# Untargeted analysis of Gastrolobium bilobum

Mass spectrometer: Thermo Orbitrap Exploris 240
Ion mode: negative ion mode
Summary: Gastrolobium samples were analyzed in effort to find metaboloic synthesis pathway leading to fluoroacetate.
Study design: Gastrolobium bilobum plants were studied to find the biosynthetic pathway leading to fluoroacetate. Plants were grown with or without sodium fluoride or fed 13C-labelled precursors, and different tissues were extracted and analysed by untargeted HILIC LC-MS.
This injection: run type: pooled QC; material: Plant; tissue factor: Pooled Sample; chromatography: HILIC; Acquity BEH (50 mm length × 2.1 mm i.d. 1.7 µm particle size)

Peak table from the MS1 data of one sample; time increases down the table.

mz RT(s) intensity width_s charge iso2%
181.0718 42 6.8e4 3 - -
426.1155 42 4.8e4 7 - -
352.1612 42 3.4e4 3 - -
229.9010 42 1.5e5 13 - -
296.1001 42 1.2e5 7 - -
346.1145 42 8.7e4 3 - -
256.9762 42 4.6e4 5 - -
309.1194 42 3.8e4 8 - -
289.1657 42 5.0e4 4 - -
288.9658 42 3.4e5 2 1 -
257.0280 42 1.3e5 3 - -
329.9685 42 9.5e4 2 - -
335.0987 42 3.4e4 9 - -
336.0856 42 3.3e4 3 - -
274.0182 43 2.5e5 3 - -
381.0676 43 2.2e5 3 1 -
289.9921 43 7.1e4 2 - -
128.9322 43 5.9e4 4 - -
377.1088 43 5.3e4 3 - -
246.9991 43 5.3e4 3 - -
405.1301 43 4.7e4 2 - -
296.0002 43 3.7e4 2 - -
287.1501 43 7.4e4 5 - -
143.0351 43 4.1e4 2 - -
294.9829 43 3.6e4 5 - -
136.8629 43 3.5e4 4 - -
157.0506 43 1.5e5 4 - -
230.0128 43 9.0e4 2 - -
301.0929 43 7.2e4 3 - -
350.1457 43 3.7e4 5 - -
337.0692 43 2.9e5 3 1 34
149.0455 43 1.2e5 2 - -
415.0863 43 8.2e4 4 - -
387.1300 43 5.1e4 3 - -
180.9731 43 5.1e4 12 - -
195.0509 43 4.1e4 3 - -
217.1082 43 4.0e4 3 - -
212.0412 43 3.5e4 3 - -
185.0222 44 7.0e4 2 - -
169.8340 44 6.9e4 8 - -
119.0350 44 4.8e4 3 - -
171.0300 44 3.3e4 2 - -
134.0472 44 5.5e5 1 - -
263.0396 44 4.3e4 5 - -
227.0617 44 4.2e4 4 - -
375.0911 44 4.0e4 3 - -
235.9977 44 3.9e4 5 - -
319.0823 44 4.9e4 5 - -
99.0087 44 3.8e5 3 - -
227.0557 44 9.8e4 5 - -
281.0514 44 5.0e4 4 - -
120.0315 44 4.2e4 2 - -
197.8522 44 3.5e4 6 - -
212.9109 45 6.6e4 12 - -
388.0884 45 6.1e4 4 - -
189.9397 45 3.7e4 3 - -
349.0778 45 7.9e4 4 - -
121.9441 45 5.3e4 10 - -
57.0345 45 4.2e4 3 - -
356.1602 45 4.1e4 11 - -
285.9424 45 4.0e4 4 - -
362.1093 45 4.0e4 1 - -
305.0013 45 3.4e4 5 - -
129.0193 46 4.9e5 5 - -
72.9931 46 2.2e5 5 - -
203.0924 46 7.2e4 3 - -
245.8749 46 5.4e4 11 - -
296.1365 46 4.6e4 4 - -
336.9990 46 3.6e4 4 - -
383.1896 46 1.5e5 12 1 -
333.8979 46 7.3e4 6 - -
145.0507 46 6.9e4 7 - -
137.0356 46 5.4e4 3 - -
137.8918 46 5.3e4 16 - -
88.9881 46 4.9e4 3 - -
198.0400 46 1.2e5 5 - -
345.1192 46 1.1e5 4 - -
235.0585 46 3.8e5 4 - -
119.9470 46 1.0e5 5 - -
227.0581 46 7.7e4 2 - -
275.0707 46 7.2e4 2 - -
236.9529 46 6.9e4 5 - -
195.9058 46 6.8e4 4 - -
190.0543 46 6.2e4 3 - -
324.9580 46 5.2e4 3 - -
217.8801 46 4.1e4 11 - -
231.0772 47 5.0e5 12 1 -
135.8948 47 1.5e5 7 - -
299.0653 47 9.4e4 7 - -
331.0234 47 4.1e4 2 - -
251.9830 47 3.9e4 3 - -
234.9726 47 4.3e5 5 - -
249.9674 47 3.5e5 6 1 -
194.9058 47 2.7e5 7 - -
235.9706 47 1.4e5 5 - -
231.9447 47 1.0e5 7 - -
358.1157 47 8.8e4 4 - -
331.0032 47 8.5e4 3 - -
316.9094 47 8.2e4 5 - -
290.9815 47 7.6e4 4 - -
262.9756 47 6.6e4 4 - -
157.9009 47 6.4e4 9 - -
190.9285 47 6.2e4 21 - -
256.0308 47 4.5e4 4 - -
138.0606 47 4.3e4 5 - -
175.0564 47 4.1e4 3 - -
91.0244 47 3.4e4 5 - -
136.8916 47 3.6e5 15 - -
231.9779 47 2.8e5 5 - -
316.0551 47 1.2e5 6 - -
327.0875 47 7.5e4 4 - -
305.0784 47 7.1e4 2 - -
308.1002 47 6.5e4 3 - -
224.0790 47 4.0e4 2 - -
189.0041 47 3.4e4 2 - -
279.9780 47 1.2e5 5 - -
320.9808 47 7.8e4 3 - -
299.0771 47 6.7e4 4 - -
132.9002 47 6.4e4 5 - -
103.0037 47 4.9e4 6 - -
269.9492 47 4.4e4 3 - -
126.9050 47 4.4e4 7 - -
377.1092 47 3.6e4 2 - -
236.0619 47 3.6e4 2 - -
191.0561 48 3.0e5 4 - -
223.0462 48 1.9e5 3 - -
240.0361 48 1.9e5 3 - -
310.1156 48 1.3e5 4 - -
252.0738 48 9.7e4 2 - -
276.9656 48 8.7e4 2 - -
215.0142 48 5.7e4 2 - -
273.0074 48 4.3e4 2 - -
135.0443 48 3.1e5 7 - -
254.0800 48 2.9e5 2 - -
117.0193 48 2.4e5 5 - -
173.0819 48 1.7e5 3 - -
213.0170 48 1.6e5 3 - -
256.0770 48 1.2e5 2 - -
304.0846 48 4.9e4 2 - -
332.0965 48 1.4e5 2 - -
319.0550 48 1.0e5 3 - -
256.9396 48 5.2e4 4 - -
88.0403 48 4.9e4 3 - -
235.9773 48 4.8e4 4 - -
319.1148 48 4.2e4 2 - -
437.2142 49 3.6e5 2 1 -
173.0455 49 2.0e5 11 - -
316.0343 49 1.1e5 2 - -
302.0650 49 8.2e4 2 - -
259.9868 49 7.3e4 2 - -
57.9757 49 6.8e4 2 - -
354.0785 49 5.7e4 2 - -
170.0286 49 5.0e4 2 - -
177.0405 49 3.7e5 3 - -
303.0811 49 3.6e5 3 - -
286.0908 49 3.3e5 3 - -
447.0933 49 1.6e5 4 - -
276.0620 49 1.1e5 2 - -
88.0040 49 8.5e4 6 - -
313.0260 49 7.9e4 3 - -
459.1960 49 6.6e4 2 - -
291.0340 49 6.1e4 4 - -
250.9680 49 4.6e4 2 - -
396.1510 49 4.5e4 1 - -
150.0561 49 2.5e5 5 - -
149.0456 49 2.5e5 3 - -
433.1142 49 1.7e5 4 - -
359.0315 49 8.8e4 2 - -
159.0299 49 6.7e4 3 - -
113.0244 49 6.7e4 2 - -
185.0222 49 3.9e4 2 - -
195.0510 49 1.8e5 2 - -
194.0458 49 1.7e5 5 - -
160.0615 49 1.6e5 2 - -
248.9710 49 9.8e4 3 - -
131.0350 49 8.4e4 3 - -
293.0344 49 7.0e4 3 - -
231.9242 49 5.0e4 2 - -
370.0520 49 4.5e4 2 - -
352.0887 50 1.3e5 3 - -
414.1021 50 1.2e5 3 - -
228.9865 50 6.6e4 2 - -
334.0781 50 6.5e4 3 - -
68.0142 50 5.4e4 5 - -
263.0402 50 4.6e4 3 - -
273.9606 50 5.4e4 1 - -
180.0527 50 2.9e5 8 - -
349.0418 50 8.1e4 4 - -
226.0124 50 4.3e4 1 - -
309.0464 50 2.8e5 5 - -
423.1050 50 2.3e5 6 - -
336.9989 50 8.6e4 1 - -
292.0310 51 4.9e5 6 - -
80.9159 51 2.1e5 7 - -
435.2238 51 1.3e5 4 - -
450.1984 51 1.1e5 4 - -
415.0878 51 9.3e4 2 - -
371.0659 51 8.1e4 1 - -
368.0619 51 7.3e4 2 - -
386.0728 51 5.3e5 4 1 -
365.0721 51 3.9e5 4 1 -
353.1090 51 2.2e5 9 - -
176.8173 51 1.1e5 2 - -
288.9501 51 2.4e5 3 - -
215.9713 52 5.0e5 3 - -
254.0378 52 1.3e5 2 - -
78.9189 52 4.9e5 2 - -
309.9574 52 1.0e5 2 - -
452.9682 52 9.4e4 2 - -
292.9427 52 2.3e5 2 - -
222.7649 52 1.5e5 3 - -
236.0410 52 1.3e5 2 - -
133.0142 52 1.1e5 6 - -
56.7495 52 7.2e4 2 - -
337.0189 52 1.1e5 3 - -
308.9556 53 4.7e5 9 - -
59.0133 53 9.6e4 2 - -
426.9517 53 3.1e5 5 - -
307.0174 53 1.8e5 12 - -
292.9503 53 1.7e5 3 - -
174.0168 53 1.2e5 2 - -
63.5042 53 1.0e5 3 - -
365.0730 53 4.1e5 3 - -
446.9601 53 3.0e5 4 - -
415.0131 53 2.6e5 7 - -
115.9207 53 1.4e5 5 - -
288.9570 53 3.6e5 4 - -
324.9581 53 2.0e5 8 - -
180.8421 54 5.1e5 4 - -
430.9869 54 2.4e5 8 - -
369.0074 54 2.2e5 8 - -
235.9968 54 1.7e5 2 - -
173.9262 54 1.1e5 6 - -
444.9621 54 3.5e5 3 - -
367.0881 54 1.8e5 6 - -
117.9287 54 1.1e5 2 - -
178.8441 54 4.8e5 4 - -
669.1305 54 4.7e5 4 1 -
425.0030 54 2.8e5 5 - -
63.5041 54 1.3e5 1 - -
224.7628 54 1.1e5 4 - -
428.9497 54 2.9e5 5 - -
321.0463 54 2.9e5 3 - -
115.0038 54 2.3e5 7 - -
257.0245 54 2.1e5 9 - -
521.0422 54 1.7e5 2 - -
350.0345 55 2.2e5 7 - -
393.0312 55 1.7e5 4 - -
59.0133 55 1.7e5 2 - -
337.0780 55 1.7e5 6 - -
356.0127 55 1.6e5 5 - -
86.0328 55 1.3e5 2 - -
60.9931 55 1.1e5 2 - -
180.9753 55 1.6e5 2 - -
245.0069 55 3.8e5 7 - -
259.0072 55 3.3e5 9 - -
215.0924 55 3.0e5 3 - -
447.9588 55 2.6e5 8 - -
368.0451 55 2.5e5 6 - -
401.0128 56 2.2e5 6 - -
401.0574 56 2.2e5 4 - -
364.0522 56 1.7e5 8 - -
63.5042 56 1.2e5 2 - -
56.7493 56 1.1e5 2 - -
73.0295 56 4.4e5 6 - -
197.0067 56 2.7e5 8 - -
257.9869 56 2.6e5 2 - -
221.0189 56 2.5e5 2 - -
146.9218 56 2.3e5 6 - -
386.0555 56 2.0e5 5 - -
275.0411 56 1.7e5 5 - -
384.9992 56 1.2e5 3 - -
101.9337 56 5.1e5 15 - -
428.0317 56 2.8e5 5 - -
539.0524 56 1.7e5 5 - -
83.0138 56 4.7e5 7 - -
308.9841 56 3.9e5 9 - -
239.0296 56 3.2e5 6 - -
230.9980 56 2.9e5 6 - -
115.9207 56 2.7e5 3 - -
156.9754 56 1.8e5 6 - -
348.0153 56 1.6e5 2 - -
234.9835 56 1.1e5 2 - -
182.9701 57 5.3e5 8 - -
175.0131 57 4.8e5 8 - -
187.9418 57 2.0e5 9 - -
384.9815 57 1.8e5 6 - -
144.0020 57 3.9e5 6 - -
331.9478 57 3.5e5 10 - -
292.9504 57 1.8e5 4 - -
99.9258 57 1.5e5 6 - -
288.9505 57 3.7e5 3 - -
223.0459 57 3.0e5 4 - -
190.0357 57 2.8e5 8 - -
238.0093 57 2.3e5 8 - -
247.0041 57 1.7e5 6 - -
102.9320 57 1.8e5 4 - -
163.0248 57 1.5e5 4 - -
208.9796 57 1.2e5 3 - -
93.0079 58 3.8e5 31 - -
177.0404 58 2.8e5 3 - -
351.0571 58 2.7e5 3 - -
356.0127 58 1.4e5 4 - -
221.0456 58 1.1e5 3 - -
230.0042 58 9.4e4 1 - -
173.0455 58 8.9e4 4 - -
554.9965 58 8.6e4 2 - -
202.0727 58 8.3e4 1 - -
236.0412 58 7.8e4 6 - -
240.0357 58 7.7e4 2 - -
399.9356 58 7.5e4 2 - -
135.8948 59 8.4e4 4 - -
100.9364 59 5.9e4 2 - -
294.0578 59 1.2e5 2 - -
212.9795 59 7.8e4 5 - -
57.9757 59 8.7e4 4 - -
317.1232 59 7.7e4 1 - -
250.0027 59 2.3e5 11 - -
280.0311 59 1.3e5 7 - -
233.9724 59 1.0e5 4 - -
133.0142 59 7.6e4 5 - -
295.0306 59 7.3e4 4 - -
253.0314 59 7.2e4 4 - -
194.9058 60 1.4e5 6 - -
230.9677 60 1.3e5 5 - -
229.9371 60 6.5e4 5 - -
229.9010 60 5.3e4 3 - -
90.9998 60 2.5e5 5 - -
201.9061 60 1.2e5 4 - -
316.9092 60 5.3e4 2 - -
129.9758 60 1.5e5 6 - -
551.2708 60 1.5e5 3 - -
118.9242 60 1.4e5 5 - -
248.9709 60 9.2e4 4 - -
371.0314 60 8.5e4 3 - -
246.9917 60 5.9e4 4 - -
235.9971 60 5.8e4 3 - -
226.0124 60 5.7e4 2 - -
285.0230 60 5.3e4 3 - -
345.9634 61 3.6e5 3 1 -
232.9316 61 1.4e5 6 - -
248.9217 61 1.1e5 4 - -
314.0518 61 9.5e4 4 - -
383.1897 61 8.5e4 3 - -
309.0803 61 8.1e4 3 - -
231.9430 61 5.7e4 2 - -
201.9576 61 5.4e4 3 - -
271.1063 61 1.5e5 5 - -
119.9470 61 1.2e5 5 - -
325.1843 61 1.1e5 4 - -
287.9959 61 7.7e4 3 - -
568.2612 61 7.0e4 3 - -
103.0038 61 4.9e4 4 - -
188.9497 61 2.0e5 4 - -
183.9344 61 1.9e5 3 - -
253.9879 61 1.1e5 4 - -
162.9399 61 9.5e4 5 - -
425.1950 61 7.9e4 3 - -
347.0118 61 5.8e4 2 - -
68.0142 61 5.5e4 2 - -
122.0247 61 5.2e4 4 - -
337.0407 61 5.0e4 2 - -
334.1021 61 5.1e5 4 - -
325.0777 61 3.3e5 5 1 -
243.9680 61 2.7e5 3 - -
452.2140 61 2.4e5 3 1 -
311.1686 61 1.7e5 4 - -
271.0061 61 1.3e5 3 - -
450.1981 61 1.2e5 4 - -
297.1530 61 7.7e4 4 - -
303.9893 61 6.3e4 2 - -
286.9801 61 5.8e4 3 - -
190.8425 61 3.3e4 5 - -
117.0192 62 4.8e5 1 - -
307.0829 62 3.3e5 3 - -
234.9565 62 1.1e5 2 - -
356.1223 62 1.1e5 3 - -
434.0941 62 9.9e4 5 - -
360.9982 62 8.1e4 2 - -
171.9468 62 7.6e4 4 - -
293.1761 62 7.1e4 3 - -
302.0660 62 6.7e4 3 - -
466.1927 62 5.3e4 2 - -
377.1084 62 4.7e4 3 - -
102.9568 62 4.5e4 3 - -
259.0289 62 2.0e5 4 - -
242.0671 62 1.5e5 5 - -
342.9874 62 7.6e4 1 - -
157.0118 62 6.0e4 4 - -
434.2113 62 4.5e4 3 - -
275.0519 62 4.1e4 2 - -
84.0091 62 3.0e5 2 - -
316.1085 62 2.0e5 5 - -
220.0087 62 1.1e5 3 - -
266.0895 62 7.6e4 1 - -
90.0277 62 6.3e4 5 - -
342.1043 62 6.3e4 2 - -
216.9446 62 5.2e4 1 - -
304.0287 62 4.3e4 3 - -
227.0532 63 1.1e5 2 - -
